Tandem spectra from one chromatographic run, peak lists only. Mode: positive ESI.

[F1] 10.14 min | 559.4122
(105.040,43); (107.056,52); (119.056,49); (121.073,39);
(123.091,62); (133.074,76); (145.075,74); (147.091,68);
(157.075,38); (159.093,89); (165.065,39); (187.128,52);
(191.089,37); (197.113,39); (275.183,38); (303.183,43);
(307.189,109); (308.197,43); (538.522,42); (556.445,84);
(557.451,264); (559.413,999)

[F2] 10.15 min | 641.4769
(262.238,79); (264.254,72); (341.235,70); (357.231,245);
(358.238,62); (383.210,136); (385.227,407); (386.233,136);
(387.282,126); (388.283,62); (403.241,58); (500.479,81);
(502.496,133); (518.487,72); (520.506,127); (579.434,74);
(581.453,115); (583.437,82); (638.477,96); (638.540,157);
(639.477,187); (641.475,999)

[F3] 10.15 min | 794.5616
(184.052,999); (185.056,52); (730.563,56); (794.564,279)

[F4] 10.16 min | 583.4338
(181.063,21); (282.266,22); (325.204,236); (326.205,60);
(327.218,94); (328.222,19); (329.234,37); (580.440,55);
(580.635,25); (581.269,19); (581.450,435); (581.631,21);
(583.434,999)

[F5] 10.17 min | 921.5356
(583.208,70); (593.194,96); (625.221,999); (626.225,427);
(627.222,361); (628.223,120); (642.223,115); (643.232,527);
(644.234,268); (645.232,209); (646.231,67); (903.521,96);
(904.530,74); (905.527,40); (921.539,163)

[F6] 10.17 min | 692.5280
(152.044,12); (177.140,12); (277.201,14); (293.125,44);
(374.295,144); (375.299,39); (376.313,23); (438.296,273);
(439.297,76); (440.294,15); (628.528,226); (629.532,93);
(630.534,40); (689.523,35); (690.523,19); (692.528,999)

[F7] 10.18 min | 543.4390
(109.071,98); (121.071,119); (133.074,114); (135.088,93);
(149.069,213); (165.067,934); (166.073,167); (171.099,132);
(173.105,91); (177.070,172); (181.064,92); (191.086,180);
(203.088,226); (205.103,230); (217.104,213); (219.118,108);
(231.121,142); (267.197,216); (287.187,236); (288.257,102);
(541.421,999); (543.440,316)

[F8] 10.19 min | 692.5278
(152.045,16); (293.123,31); (374.295,147); (375.299,45);
(376.314,19); (438.296,361); (439.298,111); (440.297,23);
(628.528,271); (629.533,121); (630.538,28); (689.532,41);
(690.499,21); (690.533,18); (692.527,999)

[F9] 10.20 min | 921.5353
(583.212,62); (593.198,60); (625.221,999); (626.225,422);
(627.221,360); (628.221,102); (642.223,137); (643.232,608);
(644.235,267); (645.232,230); (646.235,70); (903.523,104);
(904.526,59); (905.531,50); (921.536,183)

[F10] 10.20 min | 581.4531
(307.191,70); (323.189,47); (325.203,999); (326.206,199);
(327.215,77); (579.439,178); (581.452,806)

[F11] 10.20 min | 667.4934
(108.017,107); (145.075,55); (147.988,52); (297.195,50);
(334.302,44); (352.313,647); (353.315,165); (367.255,56);
(383.249,113); (411.247,125); (413.243,42); (416.311,133);
(417.322,53); (473.327,49); (543.487,59); (560.501,53);
(605.450,61); (611.455,54); (664.506,109); (664.561,64);
(665.500,114); (667.495,999)

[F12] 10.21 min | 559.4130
(105.038,66); (109.070,71); (119.057,79); (121.073,109);
(123.089,174); (139.048,147); (147.090,112); (159.092,90);
(161.074,79); (165.067,78); (165.104,116); (167.045,66);
(173.110,97); (177.144,66); (269.210,69); (275.185,64);
(283.190,68); (301.206,217); (303.181,130); (303.218,134);
(556.436,120); (557.450,999)

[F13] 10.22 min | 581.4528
(95.016,25); (145.075,25); (307.189,30); (323.191,38);
(325.202,619); (326.206,159); (327.214,64); (579.436,136);
(581.452,999)

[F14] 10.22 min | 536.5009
(250.238,83); (262.239,999); (263.241,204); (280.250,177)

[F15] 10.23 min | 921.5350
(583.208,77); (593.194,73); (625.222,999); (626.223,526);
(627.221,444); (628.221,119); (642.226,186); (643.233,871);
(644.233,309); (645.233,350); (646.233,98); (903.519,92);
(904.523,62); (905.524,50); (921.536,252)

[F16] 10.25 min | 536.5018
(250.238,78); (256.248,41); (262.238,999); (263.242,216);
(280.251,179)

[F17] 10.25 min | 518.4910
(250.236,72); (262.238,999); (263.241,174); (280.252,167);
(281.256,41)

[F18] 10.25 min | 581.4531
(95.017,60); (121.074,41); (163.086,24); (175.126,23);
(262.238,28); (291.143,26); (323.188,86); (325.203,486);
(326.206,112); (327.217,77); (328.224,25); (578.440,25);
(578.589,53); (579.311,21); (579.436,240); (581.452,999)

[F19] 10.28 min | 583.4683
(151.088,55); (325.204,227); (326.205,33); (327.186,25);
(327.219,128); (328.223,30); (329.196,25); (329.239,60);
(525.425,25); (580.443,83); (580.638,66); (581.296,31);
(581.453,608); (583.468,999)

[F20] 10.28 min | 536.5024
(121.071,47); (250.237,101); (262.238,999); (263.241,242);
(280.248,152); (282.267,125); (518.489,45)

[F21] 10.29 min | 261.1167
(95.053,90); (171.136,45); (261.116,999)

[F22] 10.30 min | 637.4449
(321.170,67); (381.196,999); (382.199,274); (383.209,95);
(385.225,57); (581.456,54); (634.497,67); (635.483,614)

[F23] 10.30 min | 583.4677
(282.272,41); (325.202,266); (326.207,70); (327.221,167);
(329.235,85); (580.438,112); (580.638,62); (581.454,999);
(583.469,967)

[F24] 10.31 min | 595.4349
(81.034,39); (109.070,29); (123.013,49); (195.077,33);
(223.077,32); (257.212,84); (274.241,73); (295.143,38);
(337.167,367); (338.171,55); (339.181,73); (339.220,148);
(341.199,163); (342.205,30); (343.213,54); (537.429,29);
(592.467,45); (592.673,130); (593.316,56); (593.449,150);
(593.669,70); (595.434,999)

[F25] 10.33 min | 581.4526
(109.071,29); (163.086,21); (209.060,29); (251.108,23);
(282.264,22); (322.201,22); (323.189,177); (324.193,50);
(325.203,181); (326.209,68); (327.181,28); (327.218,161);
(328.220,42); (329.200,22); (329.231,31); (578.428,54);
(578.589,57); (579.334,29); (579.437,436); (579.591,27);
(579.664,26); (581.452,999)

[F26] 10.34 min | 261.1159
(93.036,64); (134.942,50); (147.090,58); (259.097,49);
(261.117,999)

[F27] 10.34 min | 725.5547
(123.088,12); (469.309,290); (470.312,62); (471.316,19);
(593.508,33); (661.539,13); (685.437,51); (686.429,15);
(722.548,25); (723.560,31); (725.557,999)

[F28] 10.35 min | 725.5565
(469.311,424); (470.313,122); (593.509,26); (685.439,79);
(686.432,23); (722.563,34); (723.551,26); (725.557,999)

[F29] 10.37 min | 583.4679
(123.010,30); (181.060,36); (235.115,32); (282.265,39);
(324.189,39); (325.203,263); (326.204,45); (327.221,287);
(328.224,35); (329.233,103); (580.452,62); (580.637,65);
(581.277,43); (581.330,49); (581.452,746); (581.641,53);
(583.466,999)

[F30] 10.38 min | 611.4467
(107.055,45); (119.057,42); (123.013,45); (133.074,69);
(145.076,46); (159.093,58); (161.108,48); (307.193,107);
(327.217,139); (328.221,44); (352.386,60); (353.200,82);
(355.217,122); (356.215,45); (357.230,153); (358.238,42);
(359.218,59); (608.668,165); (609.337,83); (609.453,270);
(609.681,86); (611.449,999)

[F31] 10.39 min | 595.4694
(123.015,35); (159.092,25); (163.051,23); (200.146,42);
(237.097,24); (249.092,23); (311.288,29); (325.207,30);
(337.167,208); (338.172,40); (339.219,39); (341.201,42);
(341.232,29); (343.210,30); (365.186,32); (367.161,29);
(592.472,32); (592.678,164); (593.329,26); (593.420,421);
(593.675,68); (595.468,999)

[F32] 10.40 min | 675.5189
(310.263,42); (417.304,478); (418.307,107); (611.442,51);
(672.493,54); (673.550,956); (675.519,999)

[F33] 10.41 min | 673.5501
(135.089,29); (137.040,36); (147.090,21); (161.110,23);
(181.061,27); (310.263,43); (349.186,29); (374.262,31);
(381.340,38); (414.218,40); (415.266,34); (416.205,23);
(416.278,21); (417.303,500); (418.307,138); (559.378,28);
(611.466,21); (670.503,115); (670.585,26); (671.385,29);
(671.506,148); (673.549,999)

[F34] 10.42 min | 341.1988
(121.074,44); (123.014,81); (135.057,47); (181.060,54);
(183.041,52); (184.989,58); (197.056,72); (209.057,110);
(339.129,45); (339.180,330); (341.196,999)

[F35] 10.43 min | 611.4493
(95.052,106); (181.061,91); (197.059,110); (235.114,94);
(296.315,233); (307.192,157); (327.215,188); (337.195,97);
(351.185,96); (352.184,96); (352.383,149); (353.203,359);
(355.215,516); (356.216,118); (357.229,277); (359.219,165);
(608.419,772); (608.672,712); (609.341,384); (609.447,999);
(609.477,877); (609.673,373)

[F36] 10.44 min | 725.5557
(337.262,28); (352.316,15); (469.309,369); (470.313,133);
(471.319,23); (552.331,15); (593.508,23); (685.441,72);
(686.441,32); (722.560,19); (723.561,27); (725.555,999)

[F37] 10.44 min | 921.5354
(583.207,124); (625.222,330); (626.227,118); (627.220,142);
(628.222,59); (642.224,172); (643.233,999); (644.233,426);
(645.231,340); (646.233,102); (921.534,319)

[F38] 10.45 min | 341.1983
(81.034,61); (161.072,64); (209.064,60); (265.090,56);
(323.187,54); (339.181,163); (341.200,999)

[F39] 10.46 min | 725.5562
(337.261,19); (469.309,437); (470.312,130); (471.315,30);
(495.262,23); (551.324,40); (593.506,22); (607.391,27);
(685.431,29); (723.564,27); (725.556,999)

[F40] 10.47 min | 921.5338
(583.211,97); (625.220,329); (626.225,159); (627.218,146);
(642.223,151); (643.232,999); (644.234,390); (645.231,388);
(646.231,119); (921.534,338)

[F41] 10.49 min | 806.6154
(184.051,14); (803.609,18); (804.603,10); (806.616,999)

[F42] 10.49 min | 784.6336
(259.227,200); (260.230,40); (276.255,999); (277.258,206);
(294.266,128); (328.310,184); (329.313,51); (394.360,43);
(424.373,169); (586.555,316); (587.559,156); (588.568,100);
(604.564,200); (605.568,105); (766.621,116); (767.625,62)

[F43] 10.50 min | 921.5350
(583.210,75); (584.213,50); (593.193,45); (625.221,352);
(626.223,177); (627.222,129); (628.222,41); (642.225,170);
(643.231,999); (644.236,457); (645.232,402); (646.229,102);
(921.536,290)

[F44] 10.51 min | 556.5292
(109.074,166); (121.074,301); (133.073,160); (157.081,148);
(181.060,153); (231.122,216); (266.268,469); (272.244,225);
(284.283,761); (297.171,157); (299.048,146); (301.165,438);
(301.197,396); (302.239,146); (303.216,190); (459.363,148);
(520.510,224); (538.518,999); (539.522,235); (553.416,446);
(553.608,172); (554.418,247)

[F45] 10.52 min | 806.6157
(184.051,7); (803.609,9); (806.616,999)

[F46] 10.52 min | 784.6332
(259.228,158); (276.255,999); (277.257,209); (278.263,40);
(294.266,130); (328.312,211); (394.359,54); (424.373,135);
(425.376,44); (586.555,305); (587.560,146); (588.568,101);
(589.577,42); (604.566,177); (605.569,76); (766.622,99);
(767.626,76)

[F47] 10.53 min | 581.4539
(123.013,30); (133.076,23); (323.188,505); (324.192,94);
(325.164,23); (325.204,217); (326.210,26); (327.180,51);
(327.220,102); (329.238,35); (578.421,28); (578.487,25);
(578.593,54); (578.658,43); (579.312,37); (579.437,577);
(579.582,27); (579.662,23); (581.452,999)

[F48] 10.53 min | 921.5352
(583.212,72); (591.264,147); (607.256,47); (609.261,50);
(625.220,338); (626.224,132); (627.222,150); (628.218,42);
(642.223,194); (643.232,999); (644.234,447); (645.232,411);
(646.232,172); (918.626,43); (919.562,56); (921.535,418)

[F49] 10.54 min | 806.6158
(149.110,6); (182.130,5); (184.052,38); (191.986,8);
(196.055,7); (210.167,7); (237.094,5); (383.358,9);
(737.557,5); (802.628,8); (803.620,30); (804.603,13);
(804.659,8); (806.616,999)

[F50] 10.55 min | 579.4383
(323.188,999); (324.191,250); (325.203,292); (326.207,60);
(327.218,48); (577.428,67); (577.486,46); (579.437,870)

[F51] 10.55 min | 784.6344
(247.225,54); (259.226,276); (276.256,999); (277.256,308);
(294.269,59); (328.314,196); (366.327,105); (375.245,283);
(394.357,65); (403.277,104); (424.375,133); (586.553,369);
(587.560,99); (588.560,92); (604.561,211); (605.570,98);
(766.622,173); (767.618,144); (781.557,77); (781.695,66);
(782.593,120); (784.635,177)

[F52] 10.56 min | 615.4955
(123.013,11); (137.031,11); (165.068,9); (181.063,9);
(357.232,53); (358.238,11); (359.245,77); (360.249,19);
(363.281,14); (561.428,9); (597.481,16); (612.421,20);
(612.462,29); (612.511,21); (613.345,16); (613.481,221);
(615.496,999)

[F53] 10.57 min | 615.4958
(355.215,6); (357.234,34); (359.243,40); (360.248,12);
(363.278,6); (557.455,9); (597.487,11); (598.492,12);
(612.472,19); (613.315,7); (613.478,130); (615.495,999)

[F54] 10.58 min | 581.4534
(179.084,26); (237.097,29); (245.177,22); (295.140,28);
(323.187,190); (324.190,54); (325.203,370); (326.206,62);
(327.183,23); (327.221,84); (328.220,27); (578.449,37);
(578.494,67); (578.589,105); (578.659,28); (579.285,26);
(579.323,25); (579.437,516); (579.506,45); (579.591,33);
(579.655,34); (581.451,999)

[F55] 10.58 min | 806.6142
(117.026,17); (123.015,17); (128.115,16); (165.031,33);
(165.068,32); (175.037,30); (184.052,152); (210.168,24);
(215.161,17); (289.248,18); (335.251,16); (369.340,33);
(383.353,16); (554.429,17); (575.490,18); (741.570,23);
(802.612,21); (803.611,55); (803.686,31); (804.640,61);
(804.694,28); (806.614,999)

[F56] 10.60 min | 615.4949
(357.231,29); (359.246,43); (360.242,9); (557.451,13);
(597.488,12); (612.463,27); (613.350,10); (613.478,172);
(615.495,999)

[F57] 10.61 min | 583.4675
(325.204,352); (326.207,90); (327.216,163); (331.215,111);
(580.442,133); (580.636,54); (581.420,762); (583.468,999)

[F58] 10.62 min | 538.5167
(159.091,60); (179.046,43); (181.063,62); (217.100,48);
(223.076,85); (235.112,63); (237.095,47); (252.255,111);
(264.255,999); (265.259,191); (266.263,65); (267.191,42);
(282.267,314); (283.264,46); (299.294,53); (311.282,45);
(365.157,68); (499.270,47); (520.509,44); (535.404,146);
(536.417,110); (536.605,133)

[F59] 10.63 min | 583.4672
(325.203,693); (326.207,100); (327.216,211); (580.444,79);
(580.637,51); (581.418,960); (583.467,999)

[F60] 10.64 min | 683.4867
(209.057,42); (339.219,115); (360.278,118); (361.285,45);
(362.291,48); (383.247,75); (399.243,482); (400.248,137);
(401.251,45); (424.281,404); (425.284,136); (426.289,201);
(427.239,63); (427.304,48); (516.446,57); (546.490,44);
(616.525,194); (617.532,168); (680.528,999); (681.373,46);
(681.528,573); (683.487,675)

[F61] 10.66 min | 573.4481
(123.014,12); (163.053,10); (175.127,11); (179.122,12);
(197.060,23); (203.162,10); (209.063,12); (209.096,10);
(239.113,10); (255.102,12); (311.177,16); (315.183,14);
(317.193,10); (317.233,16); (320.247,13); (349.189,13);
(443.209,10); (570.341,10); (570.469,31); (571.337,16);
(571.439,145); (573.447,999)

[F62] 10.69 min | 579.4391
(323.188,999); (324.191,213); (325.200,99); (327.218,62);
(579.437,87)

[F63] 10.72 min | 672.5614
(108.017,197); (334.299,73); (352.311,999); (353.315,241);
(398.301,58); (416.313,390); (417.317,113)

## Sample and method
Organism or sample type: Sarcophyton glaucum
Acquired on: maXis
Method: C18 reverse phase, ESI positive, maXis
Material: soft coral tissue, dried
Extract: dichloromethane-methanol (1:1)
Genotype: clade F
Latitude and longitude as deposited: 7.27 N, 134.53 E
Project: Sarcophyton coral samples from Palau
